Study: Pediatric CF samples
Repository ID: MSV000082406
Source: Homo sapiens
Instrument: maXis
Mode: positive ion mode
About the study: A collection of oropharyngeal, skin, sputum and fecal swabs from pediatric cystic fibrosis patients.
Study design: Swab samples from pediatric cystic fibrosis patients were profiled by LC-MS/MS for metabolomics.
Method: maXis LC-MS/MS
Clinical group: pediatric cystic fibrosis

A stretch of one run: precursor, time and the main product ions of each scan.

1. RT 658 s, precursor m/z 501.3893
strong (>30%): 501.388
medium (5-30%): 97.102 113.095 121.106 133.094 145.102 147.120 199.171 203.112 226.950 273.190 330.159 443.341 499.374

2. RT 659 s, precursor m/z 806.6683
strong (>30%): 307.260
medium (5-30%): 133.090 149.133 209.114 223.149 245.231 308.265 309.271 323.255 337.107 433.259 803.562 803.603 804.562

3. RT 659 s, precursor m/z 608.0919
strong (>30%): 117.091 175.131 233.173 380.245 389.250 447.295 505.332 563.375
medium (5-30%): 289.213 291.210 313.202 409.264 467.306 605.455

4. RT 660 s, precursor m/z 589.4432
strong (>30%): 305.171
medium (5-30%): 111.041 306.175 589.437
weak (<5%): 101.060 587.445 587.548

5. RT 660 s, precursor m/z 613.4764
strong (>30%): 329.207 613.480
medium (5-30%): 311.291 327.192 328.190 330.214 331.211 333.206 359.218 610.079 610.411 610.508 610.731 611.467

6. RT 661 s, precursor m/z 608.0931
strong (>30%): 117.090 175.132 233.172 389.247 447.293 505.335 563.372
medium (5-30%): 215.163 291.213 313.196 390.249 409.264 423.360 503.320

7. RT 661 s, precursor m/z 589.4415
strong (>30%): 305.171
medium (5-30%): 306.177 587.471 589.438
weak (<5%): 107.082 587.550

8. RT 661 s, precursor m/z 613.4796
strong (>30%): 327.191 329.207
medium (5-30%): 133.090 163.148 233.117 305.171 330.215 359.218 411.362 610.086 610.407 610.741 611.469 613.474

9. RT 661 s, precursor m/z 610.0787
strong (>30%): 117.092 175.133 233.174 313.197 327.193 371.237 389.251 438.788 447.294 496.327 505.328 563.370 607.488 610.081

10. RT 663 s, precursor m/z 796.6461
strong (>30%): 227.199
medium (5-30%): 127.150 133.083 217.096 228.207 283.267 311.297 337.103 389.275 483.369 779.624 793.608 794.573 796.655

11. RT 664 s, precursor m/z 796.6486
strong (>30%): 227.199
medium (5-30%): 183.212 195.797 228.206 483.381 796.651
weak (<5%): 133.086 177.110 275.198 311.294 365.132 369.248 793.548 794.595

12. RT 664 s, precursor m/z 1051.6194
strong (>30%): 1051.614
medium (5-30%): 226.949 267.180 453.026 509.089 957.584 1047.608 1049.607
weak (<5%): 191.106 405.298 511.420 566.146 608.484 879.401

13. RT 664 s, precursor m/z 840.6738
strong (>30%): 227.198
medium (5-30%): 111.118 133.091 228.203 283.256 365.137 502.896 643.462 795.576 796.555 838.538 838.582 838.683 840.680

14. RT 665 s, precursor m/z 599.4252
strong (>30%): 319.187 443.348
medium (5-30%): 93.069 151.114 179.106 201.089 217.126 225.159 315.157 317.168 444.350 485.358 486.365 599.427

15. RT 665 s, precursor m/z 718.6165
strong (>30%): 307.260
medium (5-30%): 135.114 145.099 153.087 308.268 309.276 323.260 337.107 371.240 422.356 497.274 498.283 715.592 716.582

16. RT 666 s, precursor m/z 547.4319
strong (>30%): 235.130
medium (5-30%): 199.174 236.133 262.146 545.440 547.429
weak (<5%): 123.116 147.076 233.094 235.097 289.167 309.263 337.100

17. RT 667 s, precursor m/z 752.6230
strong (>30%): 227.200
medium (5-30%): 228.199 311.287 749.613 752.629
weak (<5%): 177.112 226.951 227.124 312.296 437.310 749.580

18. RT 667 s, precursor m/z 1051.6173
strong (>30%): 1051.620
medium (5-30%): 453.023 583.176 640.240 1049.594
weak (<5%): 161.077 395.132 527.101 626.856 697.295 776.766 956.537 986.776 1049.736

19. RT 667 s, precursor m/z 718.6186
strong (>30%): 307.262
medium (5-30%): 111.114 147.116 184.069 236.136 245.221 308.269 323.259 497.282 585.444 653.514 680.615 715.534 716.532

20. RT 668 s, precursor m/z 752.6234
strong (>30%): 227.199
medium (5-30%): 228.204 311.301 750.589
weak (<5%): 89.060 221.137 361.275 749.575

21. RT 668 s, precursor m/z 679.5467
strong (>30%): 337.104 365.135 366.139 679.546
medium (5-30%): 338.109 677.523
weak (<5%): 527.407

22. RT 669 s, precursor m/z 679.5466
strong (>30%): 337.102 365.136 679.550
medium (5-30%): 338.105 366.136 367.140 677.531

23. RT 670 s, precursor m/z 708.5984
strong (>30%): 227.200 365.133
medium (5-30%): 228.202 311.287 312.296 366.139 454.297 705.512 706.621 708.588
weak (<5%): 420.238 705.591 706.519

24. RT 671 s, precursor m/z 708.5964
strong (>30%): 227.200 365.134
medium (5-30%): 228.202 311.295 366.138 708.598
weak (<5%): 243.096 312.294 313.303 341.239 367.141

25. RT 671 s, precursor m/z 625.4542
strong (>30%): 211.093 277.215 389.247 505.341 563.369 621.424 623.462
medium (5-30%): 313.265 329.196 343.231 380.243 409.255 447.285 622.427

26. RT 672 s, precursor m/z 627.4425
strong (>30%): 175.134 186.122 233.173 307.266 323.254 331.216 371.243 389.252 445.275 447.291 505.341 624.452 625.439 625.484

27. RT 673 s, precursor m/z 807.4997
strong (>30%): 337.103 493.385 494.390
medium (5-30%): 338.109 381.260

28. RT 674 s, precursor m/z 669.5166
strong (>30%): 669.523
medium (5-30%): 199.149 228.211 317.212 323.258 365.137 366.153 383.224 385.232 387.257 389.230 666.559 667.486 667.559

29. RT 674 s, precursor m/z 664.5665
strong (>30%): 227.199
medium (5-30%): 137.129 222.166 226.949 228.203 263.166 324.171 325.201 365.133 554.370 595.425 603.468 661.498 662.530

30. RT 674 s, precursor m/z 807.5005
strong (>30%): 493.384
medium (5-30%): 337.102 381.261 494.389
weak (<5%): 338.107 495.390

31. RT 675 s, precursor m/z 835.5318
strong (>30%): 365.134 493.386
medium (5-30%): 366.136 494.391 495.391
weak (<5%): 273.191

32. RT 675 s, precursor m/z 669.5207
strong (>30%): 385.230 669.521
medium (5-30%): 187.149 228.201 285.140 323.258 325.195 365.135 383.220 386.240 387.248 666.565 667.510 667.569

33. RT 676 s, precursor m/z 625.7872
strong (>30%): 117.090 157.121 175.134 215.142 233.171 380.247 389.251 447.290 505.332 563.381 621.412 623.467
medium (5-30%): 186.122 387.246

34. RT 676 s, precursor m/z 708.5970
strong (>30%): 227.200 365.134
medium (5-30%): 228.202 243.099 312.298 366.137 708.605
weak (<5%): 311.288

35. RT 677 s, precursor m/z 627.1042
strong (>30%): 175.130 186.123 233.172 389.248 447.292 505.334 563.375 621.417 622.428 625.493
medium (5-30%): 117.089 244.164 380.242 564.384

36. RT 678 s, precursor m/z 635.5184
strong (>30%): 633.507 635.523
medium (5-30%): 159.130 226.953 277.214 325.195 337.102 363.235 365.135 383.211 411.361 483.377 599.457 600.407

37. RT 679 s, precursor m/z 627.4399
strong (>30%): 117.089 175.132 186.122 233.174 389.251 447.289 505.334 563.376 621.415 625.497
medium (5-30%): 157.122 331.208 438.286 506.336

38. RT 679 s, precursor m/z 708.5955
strong (>30%): 227.199 365.133
medium (5-30%): 228.203 311.291 366.137
weak (<5%): 708.591

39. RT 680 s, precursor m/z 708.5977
strong (>30%): 227.200 365.134
medium (5-30%): 228.203 366.138
weak (<5%): 708.594

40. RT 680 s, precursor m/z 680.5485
strong (>30%): 337.104 365.135
medium (5-30%): 338.103 361.232 366.140 677.530 678.534 680.555

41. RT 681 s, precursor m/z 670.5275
strong (>30%): 387.253 670.533
medium (5-30%): 235.126 323.252 324.246 325.197 365.131 383.213 385.228 385.280 386.234 413.300 667.503 668.501

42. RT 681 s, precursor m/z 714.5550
strong (>30%): 714.556
medium (5-30%): 228.202 282.274 323.259 365.132 367.290 401.203 403.235 567.437 645.429 710.606 711.556 711.603 712.521

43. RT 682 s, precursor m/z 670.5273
strong (>30%): 670.531
medium (5-30%): 291.232 311.288 325.189 341.307 365.133 383.222 385.236 387.251 388.252 445.243 667.491 667.581 668.501

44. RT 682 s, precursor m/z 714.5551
strong (>30%): 714.549
medium (5-30%): 183.139 195.125 249.103 283.265 307.262 323.257 333.242 401.236 409.262 429.250 638.489 711.539 712.574

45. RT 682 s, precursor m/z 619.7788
strong (>30%): 227.200
medium (5-30%): 117.093 123.076 145.102 157.121 228.206 233.174 293.215 307.189 339.196 349.273 447.290 505.331 617.464

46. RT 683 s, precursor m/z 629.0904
strong (>30%): 175.131 447.287 505.336 563.372 626.500 629.089
medium (5-30%): 117.092 233.176 389.248 438.284 467.310 621.419 625.498 627.488

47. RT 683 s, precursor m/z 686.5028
strong (>30%): 401.228 686.506
medium (5-30%): 165.094 219.126 345.241 376.215 387.203 399.214 402.235 429.254 547.437 683.478 683.526 684.480

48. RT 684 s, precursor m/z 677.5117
strong (>30%): 337.102 365.133
medium (5-30%): 307.261 338.108 366.137 391.246 675.505

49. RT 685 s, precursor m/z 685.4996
strong (>30%): 401.229 685.500
medium (5-30%): 95.087 139.078 165.128 283.264 385.217 399.230 401.186 402.229 403.239 681.560 682.560 683.488

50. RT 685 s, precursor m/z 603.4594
strong (>30%): 319.185
medium (5-30%): 133.102 145.102 283.257 283.309 305.167 317.170 318.171 320.190 345.239 365.136 366.138 601.469 603.457

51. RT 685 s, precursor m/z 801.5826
strong (>30%): 801.592
medium (5-30%): 177.127 186.117 191.179 261.220 335.215 443.352 447.292 485.353 547.407 679.451 797.583 799.563 799.644

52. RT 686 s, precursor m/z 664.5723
strong (>30%): 227.199
medium (5-30%): 228.202
weak (<5%): 365.134 383.216

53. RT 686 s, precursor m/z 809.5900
strong (>30%): 809.588
medium (5-30%): 175.128 184.070 220.179 226.950 293.209 309.279 337.104 365.137 492.368 493.383 494.417 807.575 807.647

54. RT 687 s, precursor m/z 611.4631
strong (>30%): 327.192 329.211 611.464
medium (5-30%): 135.118 163.150 165.088 299.163 328.196 337.105 365.147 457.370 608.526 609.339 609.446

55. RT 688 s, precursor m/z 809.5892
strong (>30%): 809.585
medium (5-30%): 147.114 275.241 307.262 317.222 337.098 365.139 497.358 501.284 598.491 805.657 806.661 807.569 807.688

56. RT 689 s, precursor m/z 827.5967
strong (>30%): 825.585 827.598
medium (5-30%): 81.034 123.113 171.114 179.103 301.223 309.261 329.243 570.334 625.473 650.575 824.583 825.701

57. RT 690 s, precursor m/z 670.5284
strong (>30%): 670.525
medium (5-30%): 119.084 135.117 343.219 365.135 384.221 385.231 387.247 388.246 389.220 459.375 600.462 667.515 668.500

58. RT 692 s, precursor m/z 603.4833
strong (>30%): 319.188
medium (5-30%): 227.194 317.170 320.186 347.224 365.138 553.392 601.476
weak (<5%): 178.092 291.124

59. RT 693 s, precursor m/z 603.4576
strong (>30%): 319.186 603.460
medium (5-30%): 302.167 318.170 320.190 365.140 601.477
weak (<5%): 297.272

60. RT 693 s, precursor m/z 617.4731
strong (>30%): 227.198
medium (5-30%): 228.201 307.189 319.186 320.187
weak (<5%): 615.484

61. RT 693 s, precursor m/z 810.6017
strong (>30%): 807.576 808.569 810.608
medium (5-30%): 103.074 226.949 227.210 234.180 283.260 317.207 365.130 509.416 511.334 527.334 806.681

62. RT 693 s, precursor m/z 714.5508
strong (>30%): 233.074 325.273 403.244 404.252 411.342 429.264 430.263 443.345 456.316 457.365 710.588 711.525 712.159 712.540

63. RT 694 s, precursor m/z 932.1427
strong (>30%): 233.175 447.296 929.159 929.650 930.166 932.145
medium (5-30%): 115.076 117.089 157.122 175.133 215.146 273.180 302.203 679.454

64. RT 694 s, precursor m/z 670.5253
strong (>30%): 670.527
medium (5-30%): 323.260 325.199 361.231 365.136 383.213 385.234 387.238 388.244 389.227 461.270 667.535 667.569 668.507

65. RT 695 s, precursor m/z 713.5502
strong (>30%): 713.544
medium (5-30%): 227.206 228.202 298.275 403.253 427.221 427.276 429.263 430.273 457.358 710.498 711.500 711.549 711.621

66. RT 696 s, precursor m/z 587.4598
strong (>30%): 301.174 303.193
medium (5-30%): 157.104 183.137 263.157 275.164 304.189 309.273 362.194 412.365 474.305 475.315 585.444 587.457

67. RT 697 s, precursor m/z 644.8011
strong (>30%): 108.085 115.073 117.090 175.134 233.174 291.218 387.231 389.252 447.296 505.335 621.424 641.477
medium (5-30%): 329.189 642.466

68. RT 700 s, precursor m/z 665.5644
strong (>30%): 227.198 385.235 665.572
medium (5-30%): 211.142 228.204 267.154 327.243 365.131 384.223 599.455 599.496 600.462 663.510 663.611

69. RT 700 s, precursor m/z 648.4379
strong (>30%): 337.104
medium (5-30%): 233.174 338.106 389.249 447.293 505.330 563.372 645.494 648.437
weak (<5%): 409.259 621.417

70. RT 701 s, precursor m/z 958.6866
strong (>30%): 117.091 215.142 233.173 291.215 679.461 956.212 956.718 958.691
medium (5-30%): 157.122 175.136 621.420 737.500 795.553 955.700

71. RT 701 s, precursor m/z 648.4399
strong (>30%): 337.103
medium (5-30%): 338.107 389.254 447.292 563.372 621.420 645.505 646.505 648.438
weak (<5%): 117.088 233.174 313.198 429.280 505.334

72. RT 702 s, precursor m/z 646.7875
strong (>30%): 117.090 175.133 186.123 233.174 313.200 337.103 389.251 409.266 438.283 447.293 467.308 505.331 563.372 621.420

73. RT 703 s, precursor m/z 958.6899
strong (>30%): 117.091 157.122 175.131 186.123 233.172 244.164 270.707 273.185 958.693
medium (5-30%): 447.296 737.494 955.713 956.215 956.738

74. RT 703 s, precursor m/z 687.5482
strong (>30%): 401.227 403.243 685.502
medium (5-30%): 303.199 339.318 375.189 383.311 401.268 402.233 404.244 405.291 409.331 515.417 684.491

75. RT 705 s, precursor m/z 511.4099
strong (>30%): 227.140 511.413
medium (5-30%): 228.143 240.267 422.472

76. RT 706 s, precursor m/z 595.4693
strong (>30%): 311.198 595.470
medium (5-30%): 109.099 149.057 283.161 299.143 310.304 312.202 313.208 353.263 457.355 458.367 527.820 593.461

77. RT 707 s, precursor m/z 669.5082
strong (>30%): 385.233 669.514
medium (5-30%): 123.080 235.127 281.144 365.133 383.218 386.238 387.253 648.111 665.563 666.558 667.498 667.569

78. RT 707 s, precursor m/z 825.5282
strong (>30%): 337.103 511.411
medium (5-30%): 227.143 255.226 338.111 339.118 411.363 412.361 512.408 687.549 688.545 822.583 823.596 823.679

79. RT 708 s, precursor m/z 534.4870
strong (>30%): 227.198
medium (5-30%): 228.204

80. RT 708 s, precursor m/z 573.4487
strong (>30%): 227.198 233.113 573.445
medium (5-30%): 124.088 163.077 201.157 227.164 228.203 234.121 261.148 291.193 317.243 365.137 571.420

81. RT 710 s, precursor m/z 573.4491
strong (>30%): 227.200 233.113 573.447
medium (5-30%): 234.117 261.143 291.191 337.103
weak (<5%): 147.119

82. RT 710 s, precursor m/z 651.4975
strong (>30%): 337.104 338.105
medium (5-30%): 367.223 648.107 648.440 648.770 649.104 651.501
weak (<5%): 649.455

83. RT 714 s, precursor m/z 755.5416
strong (>30%): 687.546 753.563
medium (5-30%): 101.059 107.075 123.117 263.255 273.179 431.305 445.232 469.294 470.280 473.295 688.553 752.528

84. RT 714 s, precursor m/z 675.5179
strong (>30%): 337.104 365.135 675.518
medium (5-30%): 171.103 227.199 309.258 325.280 335.180 359.217 361.240 389.227 539.463 563.396 673.494

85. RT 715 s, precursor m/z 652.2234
strong (>30%): 337.103
medium (5-30%): 338.108 367.223 648.439 648.772

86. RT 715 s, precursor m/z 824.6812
strong (>30%): 255.229 824.687
medium (5-30%): 149.091 151.109 256.232 317.171 337.111 482.371 597.474 687.553 759.610 821.619 821.669 822.561

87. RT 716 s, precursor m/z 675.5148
strong (>30%): 365.135
medium (5-30%): 283.259 337.103 366.137 673.525 675.514
weak (<5%): 284.269 325.276 361.233

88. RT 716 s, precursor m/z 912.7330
strong (>30%): 255.232 912.741
medium (5-30%): 99.081 117.092 145.098 256.234 269.249 311.216 345.164 497.705 511.406 569.440 909.695 910.692

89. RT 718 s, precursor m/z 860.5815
strong (>30%): 792.598
medium (5-30%): 135.114 175.138 233.175 291.214 467.309 525.430 563.404 662.607 663.599 793.603 794.590 815.580 857.623

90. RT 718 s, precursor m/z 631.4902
strong (>30%): 319.190 631.486
medium (5-30%): 119.082 189.123 291.081 310.283 317.166 320.192 325.269 345.207 347.216 628.496 629.477 629.563

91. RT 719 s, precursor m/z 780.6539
strong (>30%): 255.228
medium (5-30%): 113.130 131.072 153.106 174.145 184.072 256.233 329.210 438.783 525.353 713.565 777.632 778.641 780.659
